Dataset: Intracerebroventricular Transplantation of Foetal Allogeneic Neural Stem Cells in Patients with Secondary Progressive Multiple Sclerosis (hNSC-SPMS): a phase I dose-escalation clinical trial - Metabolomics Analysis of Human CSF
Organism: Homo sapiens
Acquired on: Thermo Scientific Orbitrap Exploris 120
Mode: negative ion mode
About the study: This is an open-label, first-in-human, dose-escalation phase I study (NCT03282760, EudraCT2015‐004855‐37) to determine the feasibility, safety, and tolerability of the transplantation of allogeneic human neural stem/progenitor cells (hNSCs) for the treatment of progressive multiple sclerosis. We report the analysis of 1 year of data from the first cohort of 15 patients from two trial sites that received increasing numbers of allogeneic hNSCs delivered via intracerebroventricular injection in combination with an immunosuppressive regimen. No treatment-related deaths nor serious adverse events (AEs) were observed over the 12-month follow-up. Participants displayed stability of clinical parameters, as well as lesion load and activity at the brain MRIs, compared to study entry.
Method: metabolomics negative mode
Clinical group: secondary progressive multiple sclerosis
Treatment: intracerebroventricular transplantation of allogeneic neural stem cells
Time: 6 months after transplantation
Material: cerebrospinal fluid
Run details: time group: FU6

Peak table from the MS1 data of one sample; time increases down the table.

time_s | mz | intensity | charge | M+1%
50 | 188.9393 | 3.8e5 | - | -
50 | 294.9036 | 2.3e5 | - | -
50 | 244.9058 | 1.9e5 | - | -
50 | 328.9012 | 1.6e5 | - | -
50 | 140.9782 | 1.5e5 | - | -
50 | 296.9193 | 1.4e5 | - | -
50 | 410.9039 | 1.2e5 | - | -
50 | 416.8418 | 9.5e4 | - | -
50 | 350.8700 | 9.2e4 | - | -
50 | 362.8911 | 8.3e4 | - | -
50 | 184.9680 | 7.7e4 | - | -
50 | 176.9757 | 7.7e4 | - | -
51 | 222.9368 | 3.8e5 | - | -
51 | 262.9293 | 3.2e5 | - | -
51 | 268.9244 | 3.0e5 | - | -
51 | 180.9262 | 2.4e5 | - | -
51 | 122.9676 | 2.2e5 | - | -
51 | 206.9499 | 1.5e5 | - | -
51 | 178.9340 | 1.3e5 | - | -
51 | 368.8934 | 1.2e5 | - | -
51 | 246.8980 | 1.1e5 | - | -
51 | 312.9142 | 9.7e4 | - | -
51 | 168.9731 | 7.1e4 | - | -
51 | 166.9574 | 6.8e4 | - | -
51 | 220.9187 | 7.4e4 | - | -
51 | 224.9338 | 1.2e5 | - | -
51 | 156.9650 | 9.7e4 | - | -
51 | 182.9232 | 8.5e4 | - | -
52 | 93.0207 | 1.4e5 | - | -
54 | 180.0666 | 1.3e6 | 1 | 10
54 | 151.0262 | 2.9e5 | - | -
54 | 262.0697 | 1.6e5 | - | -
54 | 135.0313 | 1.5e5 | - | -
54 | 202.0486 | 9.3e4 | - | -
54 | 243.0622 | 4.1e5 | 1 | 11
54 | 96.9697 | 1.7e5 | - | -
54 | 279.0390 | 1.5e5 | - | -
54 | 131.0714 | 1.1e5 | - | -
54 | 130.0874 | 1.4e6 | 1 | 6
54 | 134.8947 | 5.8e5 | - | -
54 | 136.8917 | 1.9e5 | - | -
54 | 212.0904 | 1.9e5 | - | -
54 | 115.0401 | 1.6e5 | - | -
54 | 241.0121 | 9.2e4 | - | -
54 | 170.0799 | 8.8e4 | - | -
54 | 135.8948 | 6.9e4 | - | -
55 | 194.9059 | 5.0e5 | - | -
55 | 68.0142 | 1.2e5 | - | -
55 | 195.9058 | 7.6e4 | 1 | 18
58 | 136.8918 | 1.5e5 | - | -
58 | 193.9631 | 1.2e5 | - | -
59 | 136.8917 | 1.6e5 | - | -
59 | 192.9653 | 6.9e4 | - | -
60 | 75.0088 | 1.9e5 | - | -
60 | 96.9601 | 1.6e5 | - | -
60 | 129.0557 | 1.6e5 | - | -
61 | 93.0207 | 1.1e5 | - | -
61 | 117.9287 | 1.8e5 | - | -
62 | 75.0088 | 1.7e5 | - | -
62 | 159.1027 | 7.5e4 | - | -
64 | 92.9281 | 1.3e5 | - | -
64 | 129.0558 | 3.2e5 | 1 | 7
65 | 94.9806 | 1.2e5 | - | -
65 | 83.0251 | 4.7e5 | - | -
65 | 98.0248 | 1.9e5 | - | -
65 | 97.0408 | 8.7e4 | - | -
65 | 94.9251 | 9.0e4 | - | -
67 | 120.0316 | 2.1e5 | - | -
67 | 109.0408 | 7.3e4 | - | -
68 | 86.0248 | 1.0e5 | - | -
70 | 117.9287 | 1.5e5 | - | -
70 | 172.9942 | 9.9e4 | - | -
70 | 94.9251 | 8.2e4 | - | -
72 | 165.0751 | 8.5e4 | - | -
72 | 117.9287 | 1.8e5 | - | -
73 | 75.0088 | 2.5e5 | - | -
73 | 98.0248 | 2.3e5 | 1 | 5
73 | 68.0142 | 1.8e5 | - | -
73 | 109.0408 | 7.1e4 | - | -
73 | 164.0718 | 7.4e5 | - | -
73 | 161.0456 | 2.0e5 | - | -
73 | 93.0207 | 1.2e5 | - | -
74 | 116.9725 | 1.4e5 | - | -
75 | 120.0316 | 2.2e5 | - | -
75 | 113.0357 | 8.0e4 | - | -
76 | 176.9811 | 1.0e5 | - | -
76 | 109.0408 | 7.2e4 | - | -
76 | 172.9942 | 2.1e5 | - | -
76 | 86.0248 | 1.1e5 | - | -
76 | 165.8374 | 7.5e4 | - | -
76 | 168.8363 | 6.8e4 | - | -
77 | 222.9767 | 8.7e4 | 1 | 15
77 | 161.0126 | 6.8e4 | - | -
77 | 203.0231 | 1.0e6 | 1 | 7
77 | 236.9923 | 2.8e5 | - | -
77 | 117.9287 | 2.1e5 | - | -
77 | 96.9601 | 1.9e5 | - | -
77 | 93.0207 | 1.2e5 | - | -
77 | 120.0316 | 1.8e5 | - | -
77 | 301.0267 | 1.8e5 | 1 | 25
78 | 203.0295 | 1.5e5 | - | -
78 | 163.8404 | 7.4e4 | - | -
78 | 172.9942 | 2.1e5 | - | -
79 | 120.0316 | 1.8e5 | - | -
79 | 188.0133 | 1.0e5 | - | -
79 | 91.0221 | 1.2e5 | - | -
79 | 189.0074 | 2.9e5 | 1 | 8
79 | 98.0248 | 2.0e5 | - | -
79 | 94.9806 | 1.1e5 | - | -
80 | 202.0264 | 8.1e5 | - | -
80 | 202.0289 | 3.5e5 | - | -
80 | 161.0456 | 2.1e5 | - | -
80 | 97.0408 | 9.8e4 | - | -
80 | 287.0110 | 8.1e4 | - | -
80 | 109.0408 | 7.5e4 | - | -
80 | 126.9647 | 5.7e5 | - | -
80 | 120.0316 | 2.0e5 | - | -
80 | 343.0371 | 1.1e5 | - | -
80 | 144.9993 | 6.9e4 | - | -
80 | 159.0150 | 4.6e5 | 1 | 5
81 | 155.0018 | 1.3e5 | - | -
82 | 334.9770 | 6.8e4 | - | -
82 | 335.9748 | 8.5e4 | - | -
85 | 98.0248 | 2.0e5 | - | -
85 | 120.0316 | 2.0e5 | - | -
86 | 312.8229 | 7.0e4 | - | -
88 | 115.0513 | 1.1e5 | - | -
89 | 94.9806 | 1.1e5 | - | -
89 | 117.9287 | 2.0e5 | - | -
89 | 120.0316 | 2.1e5 | 1 | 5
90 | 161.0456 | 2.1e5 | - | -
90 | 93.0207 | 1.1e5 | - | -
91 | 86.0248 | 1.0e5 | - | -
91 | 271.9405 | 7.0e4 | - | -
91 | 103.0401 | 2.2e5 | - | -
93 | 75.0088 | 1.7e5 | - | -
94 | 174.9925 | 2.5e5 | - | -
94 | 116.9725 | 1.3e5 | - | -
95 | 93.0207 | 1.1e5 | - | -
95 | 87.0088 | 1.0e5 | - | -
96 | 96.9601 | 1.4e5 | - | -
97 | 172.9915 | 9.5e4 | - | -
97 | 170.8333 | 9.6e4 | - | -
98 | 98.0248 | 2.0e5 | - | -
100 | 126.9647 | 5.4e5 | - | -
101 | 93.0207 | 1.1e5 | - | -
101 | 99.0064 | 1.7e5 | - | -
103 | 161.0456 | 2.2e5 | - | -
103 | 98.0248 | 1.9e5 | - | -
103 | 86.0248 | 1.0e5 | - | -
103 | 283.0287 | 3.9e5 | 1 | 12
104 | 91.0221 | 1.2e5 | - | -
104 | 120.0316 | 2.2e5 | - | -
104 | 93.0207 | 1.1e5 | - | -
104 | 269.0130 | 2.2e5 | - | -
104 | 172.9942 | 2.2e5 | - | -
105 | 199.0071 | 7.9e4 | - | -
105 | 113.0972 | 7.6e4 | - | -
105 | 134.0473 | 2.4e5 | - | -
105 | 299.0063 | 2.2e5 | 1 | 11
105 | 241.0831 | 1.1e5 | - | -
105 | 344.9990 | 8.0e4 | - | -
105 | 109.0408 | 7.8e4 | - | -
106 | 247.1187 | 1.2e5 | - | -
106 | 202.9874 | 9.8e5 | - | -
106 | 359.0147 | 1.4e5 | - | -
106 | 316.9790 | 1.0e5 | - | -
106 | 220.9960 | 8.3e4 | - | -
106 | 151.0432 | 1.6e5 | - | -
106 | 174.9547 | 1.3e5 | - | -
106 | 284.9906 | 1.1e5 | - | -
106 | 176.9703 | 6.7e4 | - | -
107 | 177.9682 | 3.3e5 | - | -
107 | 220.9602 | 1.7e5 | 1 | 8
107 | 188.9718 | 1.6e5 | - | -
107 | 375.1661 | 1.0e5 | - | -
107 | 345.0942 | 7.6e4 | - | -
107 | 85.0295 | 2.0e5 | - | -
107 | 317.9768 | 1.4e5 | - | -
107 | 238.9688 | 1.1e5 | - | -
107 | 101.0608 | 3.5e5 | - | -
107 | 199.0976 | 7.8e4 | - | -
107 | 157.0871 | 4.7e5 | 1 | 8
107 | 213.9638 | 3.6e5 | - | -
107 | 261.1344 | 2.9e5 | - | -
107 | 185.0278 | 2.1e5 | - | -
107 | 126.9051 | 1.5e5 | - | -
107 | 163.8403 | 7.4e4 | - | -
108 | 236.9713 | 7.8e5 | - | -
108 | 221.9580 | 2.9e5 | - | -
108 | 360.2392 | 2.0e5 | - | -
108 | 227.0408 | 1.5e5 | - | -
108 | 236.9768 | 1.4e5 | - | -
108 | 212.0484 | 1.4e5 | - | -
108 | 151.0401 | 8.5e4 | - | -
108 | 165.8374 | 7.5e4 | - | -
108 | 171.0483 | 7.2e4 | - | -
108 | 191.0562 | 6.8e4 | - | -
108 | 178.0669 | 2.8e5 | - | -
108 | 149.0096 | 2.3e5 | - | -
108 | 207.0121 | 2.2e5 | - | -
108 | 168.0197 | 1.6e5 | - | -
108 | 235.9789 | 9.9e4 | - | -
108 | 106.0411 | 7.7e4 | - | -
108 | 168.9894 | 1.0e6 | - | -
108 | 212.9792 | 4.7e5 | - | -
108 | 186.0561 | 2.6e5 | - | -
108 | 213.0256 | 1.4e5 | - | -
108 | 169.0870 | 1.4e5 | - | -
108 | 183.0048 | 1.4e5 | - | -
108 | 241.9962 | 4.1e5 | - | -
108 | 183.1027 | 4.0e5 | - | -
108 | 185.0748 | 3.2e5 | - | -
108 | 215.1289 | 2.8e5 | - | -
108 | 287.1500 | 1.6e5 | - | -
108 | 165.0557 | 1.6e5 | - | -
109 | 192.0826 | 2.0e5 | - | -
109 | 275.1501 | 9.8e4 | - | -
109 | 214.1449 | 6.9e5 | - | -
109 | 162.0197 | 1.2e5 | - | -
109 | 213.1132 | 8.8e4 | - | -
109 | 257.1394 | 8.6e4 | - | -
109 | 236.0962 | 6.7e5 | - | -
109 | 417.2131 | 2.5e5 | - | -
109 | 234.0644 | 1.7e5 | - | -
109 | 205.0721 | 1.5e5 | - | -
109 | 239.1288 | 1.2e5 | - | -
109 | 269.1396 | 9.5e4 | - | -
109 | 241.0726 | 8.4e5 | 2 | 31
109 | 301.1657 | 5.4e5 | - | -
109 | 148.0404 | 4.0e5 | - | -
109 | 278.9949 | 2.9e5 | - | -
109 | 245.1394 | 2.6e5 | - | -
109 | 226.0072 | 1.9e5 | - | -
109 | 91.0221 | 1.4e5 | - | -
109 | 247.0721 | 1.4e5 | - | -
109 | 193.0903 | 9.3e4 | - | -
109 | 283.1551 | 7.1e4 | - | -
110 | 225.0076 | 1.3e6 | - | -
110 | 253.1445 | 9.0e5 | - | -
110 | 229.1445 | 8.5e5 | - | -
110 | 497.1674 | 5.2e5 | - | -
110 | 115.0765 | 4.3e5 | - | -
110 | 149.0608 | 3.1e5 | - | -
110 | 173.1183 | 2.9e5 | - | -
110 | 359.1711 | 1.6e5 | - | -
110 | 289.1657 | 1.4e5 | - | -
110 | 243.1238 | 8.1e4 | - | -
110 | 299.1863 | 8.0e4 | - | -
110 | 431.2287 | 8.0e5 | - | -
110 | 249.0778 | 4.7e5 | 2 | 31
110 | 241.1445 | 2.1e5 | - | -
110 | 163.0252 | 2.1e5 | - | -
110 | 225.1133 | 2.0e5 | - | -
110 | 519.1494 | 1.6e5 | - | -
110 | 215.0331 | 1.1e5 | - | -
110 | 345.1555 | 7.1e4 | - | -
110 | 303.9612 | 7.1e4 | - | -
110 | 255.0878 | 6.5e5 | 2 | 22
110 | 162.0456 | 4.2e5 | - | -
110 | 180.0561 | 3.2e5 | - | -
110 | 185.0819 | 1.4e5 | - | -
110 | 207.1027 | 1.4e5 | - | -
110 | 207.0514 | 1.3e5 | - | -
110 | 157.0690 | 1.2e5 | - | -
110 | 303.1449 | 1.0e5 | - | -
110 | 235.1008 | 9.9e4 | - | -
110 | 197.1183 | 9.6e4 | - | -
110 | 124.0404 | 8.5e4 | - | -
111 | 143.0714 | 9.2e4 | - | -
111 | 219.0878 | 8.0e4 | - | -
111 | 283.1187 | 7.9e4 | - | -
111 | 277.0753 | 7.6e4 | - | -
111 | 136.8632 | 7.1e4 | - | -
111 | 213.0256 | 1.3e6 | - | -
111 | 167.0202 | 9.0e5 | - | -
111 | 285.1344 | 7.8e5 | 1 | 19
111 | 228.0409 | 3.8e5 | - | -
111 | 87.0088 | 1.6e5 | - | -
111 | 209.0820 | 1.4e5 | - | -
111 | 94.9806 | 9.7e4 | - | -
111 | 237.0440 | 1.3e5 | - | -
111 | 321.0683 | 1.2e5 | - | -
111 | 355.0184 | 1.2e5 | - | -
111 | 162.0560 | 9.1e4 | - | -
111 | 113.0245 | 8.6e4 | - | -
111 | 379.1614 | 8.4e4 | - | -
111 | 225.0076 | 3.1e5 | - | -
111 | 249.1529 | 2.5e5 | - | -
111 | 175.0796 | 2.0e5 | - | -
111 | 91.0220 | 1.8e5 | - | -
111 | 507.1215 | 1.8e5 | 1 | 32
111 | 211.0612 | 1.6e5 | - | -
111 | 222.0665 | 1.0e5 | - | -
111 | 177.0953 | 8.9e4 | - | -
111 | 211.1339 | 8.7e4 | - | -
111 | 231.0877 | 7.9e4 | - | -
112 | 126.9647 | 6.1e5 | - | -
112 | 93.0207 | 1.7e5 | - | -
112 | 242.0778 | 1.2e5 | - | -
112 | 223.1005 | 8.7e4 | - | -
112 | 355.0286 | 7.9e4 | - | -
112 | 377.0218 | 1.6e5 | 1 | 26
112 | 201.1133 | 1.6e5 | - | -
112 | 263.0598 | 1.1e5 | - | -
112 | 185.1183 | 9.2e5 | 1 | 9
112 | 301.0957 | 7.1e5 | - | -
112 | 175.0616 | 5.5e5 | - | -
112 | 103.0401 | 3.3e5 | - | -
112 | 300.0435 | 3.0e5 | - | -
112 | 301.0413 | 2.1e5 | - | -
112 | 444.1418 | 1.3e5 | - | -
112 | 381.0474 | 1.0e5 | - | -
112 | 233.1034 | 1.0e5 | - | -
112 | 82.9542 | 7.9e4 | - | -
112 | 573.2917 | 7.9e4 | - | -
112 | 343.1397 | 7.2e4 | - | -
112 | 223.1007 | 7.2e4 | - | -
112 | 300.1023 | 7.5e5 | 1 | 28
112 | 141.0921 | 7.4e5 | - | -
112 | 286.0826 | 4.6e5 | 1 | 20
112 | 287.0800 | 3.5e5 | - | -
112 | 302.0733 | 3.2e5 | - | -
112 | 353.0316 | 2.2e5 | - | -
112 | 267.0725 | 1.7e5 | - | -
112 | 160.9355 | 1.5e5 | - | -
112 | 338.0602 | 1.2e5 | - | -
112 | 297.1343 | 1.0e5 | - | -
112 | 136.8631 | 9.9e4 | - | -
112 | 377.0759 | 9.1e4 | - | -
112 | 162.0197 | 9.0e4 | - | -
112 | 381.1770 | 8.5e4 | - | -
112 | 251.1288 | 7.9e4 | - | -
112 | 122.0247 | 7.6e4 | - | -
113 | 121.0295 | 3.5e5 | - | -
113 | 149.0096 | 3.4e5 | - | -
113 | 194.9058 | 1.8e5 | - | -
113 | 182.0354 | 1.7e5 | - | -
113 | 281.0882 | 1.4e5 | - | -
113 | 267.1602 | 1.2e5 | - | -
113 | 291.1449 | 8.2e4 | - | -
113 | 317.1606 | 7.8e4 | - | -
113 | 329.1094 | 7.0e4 | - | -
113 | 342.0006 | 6.9e4 | - | -
113 | 91.0220 | 2.1e5 | - | -
113 | 443.1415 | 5.6e5 | - | -
113 | 286.0867 | 4.0e5 | - | -
113 | 241.0813 | 3.0e5 | - | -
113 | 201.1496 | 2.8e5 | 1 | 18
113 | 237.1166 | 2.1e5 | - | -
113 | 463.1126 | 1.5e5 | - | -
113 | 356.0162 | 1.4e5 | - | -
113 | 327.1637 | 1.3e5 | - | -
114 | 307.1039 | 1.3e6 | 1 | 6
114 | 300.0983 | 7.8e5 | - | -
114 | 225.0076 | 7.0e5 | - | -
114 | 297.0751 | 4.6e5 | - | -
114 | 276.0538 | 3.9e5 | 1 | 13
114 | 262.0979 | 3.7e5 | - | -
114 | 339.0028 | 2.7e5 | 1 | 20
114 | 482.2611 | 2.3e5 | - | -
114 | 310.1636 | 2.3e5 | 1 | 21
114 | 375.2752 | 1.1e5 | - | -
114 | 403.2337 | 7.8e4 | - | -
114 | 303.0392 | 7.7e4 | - | -
114 | 221.0671 | 9.0e5 | 1 | 8
114 | 129.0921 | 8.5e5 | 1 | 6
114 | 321.0807 | 2.8e5 | - | -
114 | 324.1792 | 2.8e5 | 1 | 17
114 | 136.8632 | 1.3e5 | - | -
114 | 300.1348 | 1.2e5 | - | -
114 | 264.1580 | 1.2e5 | - | -
114 | 233.0462 | 9.7e4 | - | -
114 | 99.0452 | 8.4e4 | - | -
114 | 263.1288 | 7.4e4 | - | -
114 | 320.1902 | 2.8e5 | 1 | 27
114 | 102.9568 | 1.7e5 | - | -
114 | 209.1547 | 1.0e5 | - | -
114 | 295.1373 | 1.0e5 | - | -
114 | 275.1140 | 7.9e4 | - | -
115 | 253.1445 | 3.7e5 | - | -
115 | 587.3074 | 1.8e5 | - | -
115 | 116.9725 | 1.4e5 | - | -
115 | 353.1798 | 7.3e4 | - | -
115 | 199.1340 | 2.7e5 | - | -
115 | 136.0166 | 1.6e5 | - | -
115 | 387.2024 | 7.4e4 | - | -
115 | 182.9886 | 3.7e5 | - | -
115 | 243.1601 | 3.0e5 | - | -
115 | 135.0452 | 2.7e5 | - | -
115 | 283.1373 | 1.7e5 | - | -
115 | 305.1606 | 9.2e4 | - | -
115 | 279.0126 | 1.0e6 | - | -
115 | 146.0248 | 8.8e5 | 1 | 13
115 | 301.0601 | 7.6e5 | - | -
115 | 301.0057 | 7.4e5 | - | -
115 | 278.0152 | 3.6e5 | - | -
115 | 373.0451 | 3.5e5 | - | -
115 | 288.0437 | 2.7e5 | - | -
115 | 375.0244 | 1.7e5 | - | -
